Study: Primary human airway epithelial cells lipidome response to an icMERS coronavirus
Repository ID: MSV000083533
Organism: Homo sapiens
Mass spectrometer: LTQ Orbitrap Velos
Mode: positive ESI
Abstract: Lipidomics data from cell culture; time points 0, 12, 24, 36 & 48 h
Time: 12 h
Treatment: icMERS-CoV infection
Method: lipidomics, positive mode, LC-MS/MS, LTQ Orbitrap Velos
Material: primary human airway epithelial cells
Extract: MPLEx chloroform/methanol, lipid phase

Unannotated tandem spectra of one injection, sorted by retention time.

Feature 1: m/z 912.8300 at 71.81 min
mz,intensity
266.285,3
267.307,4
289.252,3
341.416,4
554.633,3
556.769,4
561.610,4
587.731,4
589.642,12
590.705,4
591.628,4
601.681,7
603.717,8
605.851,5
606.650,6
607.729,3
613.769,6
615.782,3
625.717,5
626.618,9
627.631,51
628.666,90
629.656,100
630.640,34
631.686,4
641.685,3
653.772,3
654.698,18
655.696,25
656.685,8
657.794,4
814.920,3
878.033,5
894.105,15
895.005,55
895.956,64

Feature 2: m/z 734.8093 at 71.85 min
mz,intensity
139.139,1
153.122,1
169.139,1
181.162,1
183.075,1
184.080,8
197.143,1
211.205,1
223.218,1
356.413,1
370.443,4
536.714,3
674.997,1
699.765,1
715.409,1
716.272,3
717.772,100
718.763,1

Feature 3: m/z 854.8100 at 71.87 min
mz,intensity
524.642,1
551.635,19
552.632,62
553.620,60
554.324,3
579.691,21
580.658,78
581.657,100
582.734,2
608.763,2
609.713,4
836.872,4
837.856,1

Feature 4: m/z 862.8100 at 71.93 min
mz,intensity
504.680,2
533.702,2
534.807,7
535.669,3
537.531,3
538.727,4
549.608,14
551.612,1
561.559,6
563.595,100
564.709,6
565.688,7
575.603,10
577.586,62
578.596,29
579.723,22
580.731,20
589.611,38
591.649,12
593.522,4
594.703,7
595.896,4
603.613,26
604.769,11
605.658,22
606.658,22
607.462,3
608.554,2
617.639,6
764.605,1
803.330,2
826.516,1
828.170,2
843.965,4
844.955,20
845.935,31

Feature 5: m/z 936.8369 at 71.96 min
mz,intensity
266.315,3
603.723,3
604.693,2
605.727,2
606.670,2
607.696,2
613.621,2
615.663,2
621.707,1
625.628,21
626.702,9
627.650,20
628.651,11
629.712,3
630.763,2
631.709,6
632.757,2
635.766,2
637.771,1
651.637,31
652.664,19
653.648,100
654.647,29
655.739,11
679.691,24
680.753,3
681.743,1
918.186,2
919.037,4
920.016,18

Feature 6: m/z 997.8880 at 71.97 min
mz,intensity
490.594,7
605.751,6
613.621,6
642.600,5
643.548,7
650.020,6
661.057,7
670.981,5
683.731,7
690.933,11
695.523,7
698.929,5
702.972,6
710.224,6
714.679,22
715.989,11
730.067,6
733.569,8
741.781,5
746.973,5
786.919,6
805.822,5
809.832,6
819.945,6
885.980,9
893.156,11
898.043,5
911.621,6
934.118,6
937.847,27
951.133,7
956.120,5
963.126,20
979.418,14
980.225,100
981.249,79

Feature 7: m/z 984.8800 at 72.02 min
mz,intensity
603.670,4
604.681,8
605.674,5
628.669,2
629.689,4
630.700,7
631.712,11
632.703,16
633.714,9
655.709,7
656.703,17
657.733,15
658.728,13
659.728,10
660.731,4
661.780,2
682.756,3
683.767,12
684.751,32
685.721,25
686.738,4
687.718,2
949.061,5
950.018,11
966.422,4
967.063,61
968.016,100
968.957,2

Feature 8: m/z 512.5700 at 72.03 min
mz,intensity
93.019,2
108.937,2
132.856,2
153.854,2
238.013,2
339.380,8
340.386,7
356.389,20
357.392,96
358.395,100
488.590,2

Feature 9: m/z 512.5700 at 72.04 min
mz,intensity
358.444,100
359.307,3
494.561,2

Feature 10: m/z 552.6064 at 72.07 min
mz,intensity
272.300,55
296.336,57
300.352,14
356.440,26
534.690,100
535.690,53

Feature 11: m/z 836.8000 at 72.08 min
mz,intensity
356.380,5
382.357,5
432.319,7
509.682,5
517.470,6
523.721,16
535.575,11
537.452,100
549.108,15
549.725,16
551.546,45
552.624,12
563.627,100
564.946,10
565.609,30
566.683,6
577.759,73
578.679,23
579.549,33
590.810,6
591.603,32
592.542,8
605.483,7
611.664,9
690.919,6
694.861,6
776.715,18
777.774,16
778.847,7
780.878,6
792.778,8
801.263,9
802.023,20
818.379,15
819.024,56
819.994,55

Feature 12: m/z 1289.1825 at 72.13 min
mz,intensity
431.227,2
651.513,6
660.666,3
677.705,2
680.784,2
685.554,4
686.761,7
700.622,92
701.730,100
702.719,18
703.848,16
714.850,2
725.744,2
728.807,16
729.797,17
742.701,7
743.766,4
757.958,3
844.171,3
875.178,2
907.780,2
913.268,4
926.410,8
996.018,2
996.998,3
1011.885,2
1037.405,2
1050.065,2
1090.434,5
1106.092,3
1230.345,2
1245.271,2
1262.315,2
1271.897,4
1272.503,13
1273.407,4

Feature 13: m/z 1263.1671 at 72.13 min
mz,intensity
406.328,6
628.857,10
650.614,49
651.663,9
652.757,8
658.742,90
659.685,14
660.672,11
672.751,12
673.360,8
677.803,6
686.894,14
687.698,8
689.703,6
700.724,77
701.774,100
702.773,57
712.913,11
717.465,8
728.690,11
916.618,5
931.043,5
934.964,7
957.102,6
981.582,7
996.115,8
1007.153,10
1020.215,5
1022.874,8
1144.984,9
1164.227,9
1194.490,5
1203.317,5
1229.506,8
1245.295,16
1246.738,6

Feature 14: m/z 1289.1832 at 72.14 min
mz,intensity
131.999,7
138.992,7
139.032,5
212.268,6
330.206,7
336.321,5
522.321,6
566.631,7
602.575,8
651.799,7
699.486,7
700.542,100
701.541,16
702.550,10
728.573,12
846.463,6
1148.495,7
1151.294,16
1152.360,6
1185.168,8
1211.209,7
1269.943,10

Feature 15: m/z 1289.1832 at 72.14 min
mz,intensity
538.486,2
602.667,1
607.963,2
650.647,3
659.090,3
659.734,2
675.717,1
684.875,2
686.658,1
687.789,1
690.576,1
698.770,1
700.656,100
701.750,24
702.773,15
703.554,1
705.088,1
715.037,2
728.763,15
742.739,3
761.195,1
765.985,1
908.106,1
1009.072,2
1020.827,1
1023.000,2
1089.982,1
1091.223,2
1229.065,5
1253.488,2
1270.944,2
1271.828,3

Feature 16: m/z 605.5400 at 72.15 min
mz,intensity
135.068,8
150.111,3
151.153,5
153.151,3
163.210,4
165.205,3
177.163,3
247.264,24
248.263,10
249.223,6
265.287,100
266.294,57
267.290,27
293.348,7
321.326,21
322.314,13
323.394,6
339.415,4
341.365,12
530.616,19
531.636,15
548.724,4
549.688,4
586.703,5
587.707,7

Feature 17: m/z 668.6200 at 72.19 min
mz,intensity
232.296,2
315.225,2
340.107,2
357.951,2
370.424,100
371.406,61
436.208,3
455.413,2
464.559,2
493.939,2
534.913,2
549.815,5
550.846,11
559.711,2
566.905,4
567.948,4
577.056,2
578.913,5
579.743,3
591.706,3
592.420,2
594.570,3
605.734,4
608.451,8
609.694,8
610.389,6
612.624,2
622.793,2
632.911,4
633.791,3
640.821,2
641.947,2
643.082,2
649.845,4
650.754,44
651.743,18

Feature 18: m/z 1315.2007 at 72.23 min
mz,intensity
364.399,2
526.703,2
579.870,2
614.741,1
620.789,2
658.563,3
659.789,1
674.732,2
685.680,3
686.715,6
689.900,1
700.770,100
701.725,13
702.686,15
703.795,3
704.821,2
706.966,4
728.854,30
729.901,2
740.988,2
742.771,8
745.144,3
763.181,5
784.797,6
808.644,2
905.222,2
1049.289,2
1050.905,4
1059.247,2
1254.731,1
1257.973,1
1280.537,2
1281.341,2
1288.505,1

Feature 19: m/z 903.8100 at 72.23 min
mz,intensity
576.774,2
577.681,3
578.638,5
579.683,1
580.729,2
601.702,2
602.750,5
603.691,51
604.644,100
605.630,4
606.638,4
629.656,2
630.668,5
631.742,1
632.783,2
868.926,3
886.235,3
886.953,26

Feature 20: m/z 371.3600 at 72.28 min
mz,intensity
135.150,23
136.113,43
147.084,31
148.084,45
149.115,24
150.188,29
161.203,34
162.202,62
176.155,32
177.120,25
190.169,36
204.135,53
205.159,40
206.235,28
216.197,56
217.208,39
218.254,22
220.263,24
230.286,28
231.167,31
233.280,24
234.227,57
243.241,29
244.270,100
245.221,89
258.211,49
259.292,55
260.249,63
261.243,63
274.296,44
275.337,56
287.292,27
288.278,72
289.271,66
315.354,33
353.336,25

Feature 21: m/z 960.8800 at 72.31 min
mz,intensity
575.604,2
576.591,4
577.657,3
579.682,1
603.685,16
604.682,48
605.666,38
606.622,4
607.759,2
631.718,15
632.708,47
633.698,42
634.715,5
635.753,3
657.768,3
658.766,7
659.740,34
660.749,99
661.734,100
662.830,2
677.738,1
686.755,2
687.768,2
688.762,4
689.854,4
926.073,3
942.101,1
943.057,16
944.035,61

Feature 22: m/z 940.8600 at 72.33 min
mz,intensity
268.293,2
588.713,2
589.665,14
590.615,1
591.757,1
600.596,1
601.617,2
603.792,3
615.672,5
616.690,4
617.664,7
627.914,3
628.650,2
629.726,5
630.652,2
631.708,2
641.692,10
643.779,2
645.748,1
653.695,1
654.793,2
655.731,38
656.706,84
657.688,100
658.772,6
659.802,3
681.738,2
682.729,15
683.754,18
684.821,1
799.715,1
828.076,2
906.042,4
922.072,13
923.202,20
924.120,70

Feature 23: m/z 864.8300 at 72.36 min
mz,intensity
496.801,3
535.664,3
536.827,6
537.707,5
538.660,4
539.725,4
549.678,5
551.733,19
563.717,32
564.685,30
565.628,100
566.677,5
576.742,4
577.671,37
578.696,8
579.662,20
580.827,3
582.772,3
589.721,6
590.717,16
591.689,84
592.657,2
593.778,7
596.870,7
605.683,20
607.650,3
619.902,3
734.820,3
795.171,2
801.833,4
804.741,3
805.789,2
829.886,11
846.113,5
846.909,11
847.908,39

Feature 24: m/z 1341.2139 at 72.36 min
mz,intensity
604.870,8
661.538,7
700.676,92
701.742,100
712.040,5
721.752,8
728.759,17
729.687,20
731.662,6
734.943,16
737.712,9
738.798,6
742.846,26
743.776,42
754.235,13
756.864,20
757.706,15
759.919,7
763.042,14
784.764,9
786.046,9
817.891,5
846.891,10
958.125,5
971.252,6
990.169,5
1059.820,6
1061.117,6
1076.226,15
1086.180,9
1219.518,5
1282.212,19
1284.516,6
1314.088,7
1324.362,23
1325.362,6

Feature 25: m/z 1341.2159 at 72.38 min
mz,intensity
630.791,3
659.684,3
678.540,4
684.832,3
700.692,100
701.689,13
702.698,7
707.046,2
711.802,4
728.894,20
730.214,4
733.702,5
736.785,4
737.842,11
738.829,14
739.626,3
742.746,22
744.831,2
754.623,22
755.981,3
756.864,13
782.790,5
784.943,22
870.876,4
1025.229,3
1030.224,2
1055.323,3
1059.212,3
1084.943,2
1125.235,3
1186.699,3
1267.783,3
1268.490,3
1281.328,5
1323.317,8
1324.666,14

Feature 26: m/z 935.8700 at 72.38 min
mz,intensity
550.754,3
551.608,4
552.715,3
577.633,5
578.704,17
579.685,24
580.658,17
604.831,5
605.726,16
606.724,48
607.715,72
608.721,50
609.746,9
610.703,5
625.762,2
631.784,7
632.764,36
633.760,84
634.734,100
635.730,76
636.757,62
651.789,4
652.764,3
653.726,4
659.791,2
660.769,11
661.773,24
662.749,28
663.840,3
664.758,3
689.718,4
690.917,3
901.054,3
917.115,2
918.171,12
919.022,51

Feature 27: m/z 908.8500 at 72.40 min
mz,intensity
525.722,1
551.710,1
552.635,2
553.647,1
577.641,1
578.643,3
579.685,6
580.692,10
581.654,8
605.707,24
606.708,79
607.692,100
608.683,27
609.699,28
633.735,3
634.731,11
635.725,12
891.077,1
892.021,11

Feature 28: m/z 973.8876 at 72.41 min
mz,intensity
603.785,13
604.717,9
616.704,7
618.777,8
621.745,6
630.850,4
631.781,5
633.787,7
645.838,10
646.755,12
647.820,7
648.732,4
649.860,13
657.801,5
658.781,7
659.747,8
660.834,12
662.911,5
670.723,5
671.695,8
672.844,15
673.738,21
674.810,23
675.907,10
676.708,9
685.952,5
686.847,4
689.808,6
690.818,4
701.819,7
868.993,5
939.213,23
941.256,4
955.276,26
956.204,58
957.095,100

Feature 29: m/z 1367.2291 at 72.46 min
mz,intensity
609.701,10
673.587,12
700.705,15
701.648,10
713.482,11
725.744,12
742.796,44
743.800,9
756.062,11
756.873,30
760.893,20
763.827,17
764.705,11
767.790,8
780.935,16
782.199,13
783.868,36
785.039,100
785.854,98
791.012,19
791.849,16
792.899,10
807.914,16
1006.085,12
1010.011,11
1029.983,24
1046.935,11
1082.866,10
1125.063,9
1128.569,13
1198.439,11
1261.367,10
1296.434,10
1308.243,13
1350.346,36
1351.458,30

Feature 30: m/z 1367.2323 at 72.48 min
mz,intensity
644.687,6
658.553,6
700.648,14
728.848,22
736.701,16
737.607,6
742.663,22
743.381,5
744.822,7
754.618,8
756.789,42
757.773,6
764.620,14
780.845,9
781.784,6
782.757,23
784.772,100
785.814,9
786.941,5
790.760,5
805.727,7
806.731,5
807.395,5
836.139,9
853.371,8
999.048,7
1080.305,9
1109.141,8
1160.969,6
1219.346,8
1289.070,7
1309.663,5
1334.337,6
1348.771,10
1349.467,30
1350.590,7

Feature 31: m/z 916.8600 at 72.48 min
mz,intensity
563.582,6
564.694,15
565.651,14
577.663,4
589.722,9
591.744,11
593.713,3
603.659,40
604.640,5
605.655,9
606.662,7
615.643,10
616.860,11
617.687,80
618.847,2
619.663,3
629.633,9
630.825,3
631.687,26
632.707,25
633.696,15
634.707,16
635.768,4
643.696,7
645.714,3
649.860,4
650.880,3
657.806,5
658.854,6
659.752,21
660.745,15
856.974,2
881.960,6
898.095,5
899.090,26
899.972,100

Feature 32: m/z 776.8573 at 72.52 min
mz,intensity
141.134,2
169.092,2
184.071,3
195.198,1
197.154,1
211.093,1
237.133,1
370.433,8
520.694,2
534.864,1
590.750,1
591.539,2
716.997,3
718.793,1
720.913,2
732.779,2
733.726,1
757.886,4
759.067,29
759.924,100

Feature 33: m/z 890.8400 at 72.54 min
mz,intensity
241.273,1
537.860,1
539.657,2
563.604,6
564.670,3
565.735,4
566.775,2
577.685,29
589.617,19
590.664,7
591.658,100
592.481,2
593.531,2
603.620,32
604.891,8
605.655,30
606.619,16
607.658,15
608.736,4
616.694,2
617.653,23
618.700,2
619.658,3
631.774,4
632.764,7
633.783,20
634.831,6
635.920,1
645.886,2
649.733,2
650.819,1
854.856,2
855.894,2
872.378,3
873.160,10
873.977,36

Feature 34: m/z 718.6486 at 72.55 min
mz,intensity
91.096,2
95.085,5
97.101,5
105.144,2
109.101,4
111.117,2
111.132,2
123.115,3
153.977,2
169.175,2
172.007,2
184.073,100
259.322,2
265.251,2
286.275,2
294.335,2
310.944,2
322.819,2
339.290,3
340.357,9
351.067,2
418.004,2
468.495,2
538.531,2
555.840,2
566.282,2
571.460,2
571.506,2
572.447,2
577.518,30
643.165,2
702.952,2

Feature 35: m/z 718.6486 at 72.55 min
mz,intensity
184.109,10
339.345,2
367.384,1
369.367,100
380.339,5
395.015,2
406.484,2
506.817,1
535.645,1
536.795,2
564.767,3
575.671,2
576.671,3
577.646,100
578.618,2
595.714,2
600.856,3
603.651,2
617.527,1
626.643,1
642.772,2
643.955,3
655.905,1
657.697,3
658.888,6
660.716,3
672.878,3
674.927,2
676.739,3
683.959,2
686.811,2
688.983,1
690.919,1
699.884,14
700.823,35
701.759,20

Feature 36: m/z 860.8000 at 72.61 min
mz,intensity
102.047,3
111.117,5
123.114,4
184.073,36
185.077,4
205.068,4
239.239,4
267.268,100
284.297,4
295.302,7
323.331,36
325.184,3
354.349,3
431.157,4
451.796,4
526.100,3
561.492,7
594.653,10
747.760,3
842.909,10

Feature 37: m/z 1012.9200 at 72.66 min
mz,intensity
603.720,2
604.707,1
605.704,1
627.667,2
628.647,4
629.642,4
630.756,1
631.764,2
632.727,2
633.786,2
655.625,3
656.741,8
657.790,8
658.753,3
659.740,5
660.735,9
661.731,10
683.715,1
684.797,6
685.687,9
686.726,6
687.764,8
688.833,7
689.767,7
710.831,2
711.772,5
712.776,12
713.763,18
714.759,2
715.770,5
741.935,1
978.079,11
995.231,13
996.068,100
996.746,2

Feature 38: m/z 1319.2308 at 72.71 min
mz,intensity
603.613,14
653.637,12
658.463,8
659.549,9
701.707,10
702.746,16
703.832,9
707.817,56
714.850,45
715.758,38
716.924,9
731.819,9
733.655,22
742.682,98
743.719,100
758.761,16
759.856,10
785.879,30
786.906,10
947.856,7
958.282,7
994.134,8
1020.130,10
1039.118,14
1047.809,8
1066.988,7
1069.279,10
1148.905,13
1182.313,8
1216.431,16
1218.569,13
1232.831,8
1264.278,7
1289.822,17
1302.052,44
1302.671,28

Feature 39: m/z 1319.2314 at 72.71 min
mz,intensity
542.378,20
545.274,16
565.099,17
636.478,16
652.366,25
680.572,14
688.750,5
700.673,19
702.783,14
706.710,7
708.640,13
714.579,74
715.707,33
716.888,43
729.257,30
731.823,61
732.800,84
742.826,100
743.869,37
745.429,12
757.719,8
758.726,41
784.820,23
785.717,6
786.664,25
826.946,9
979.218,11
1008.682,12
1028.984,31
1037.228,12
1081.503,23
1186.587,10
1214.259,11
1222.500,27
1277.752,37
1301.482,69

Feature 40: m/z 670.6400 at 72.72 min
mz,intensity
283.276,2
296.362,4
353.423,2
368.378,2
370.378,39
371.355,31
385.364,2
414.509,6
438.346,6
482.712,3
522.779,3
525.816,8
539.792,4
549.923,3
551.057,4
552.076,4
552.820,25
553.798,100
554.874,4
565.492,2
567.625,2
580.946,5
594.692,5
597.395,2
607.992,5
611.012,9
612.326,3
614.866,4
625.682,6
626.726,3
627.458,3
635.041,5
635.659,3
647.626,3
652.607,32
653.676,26
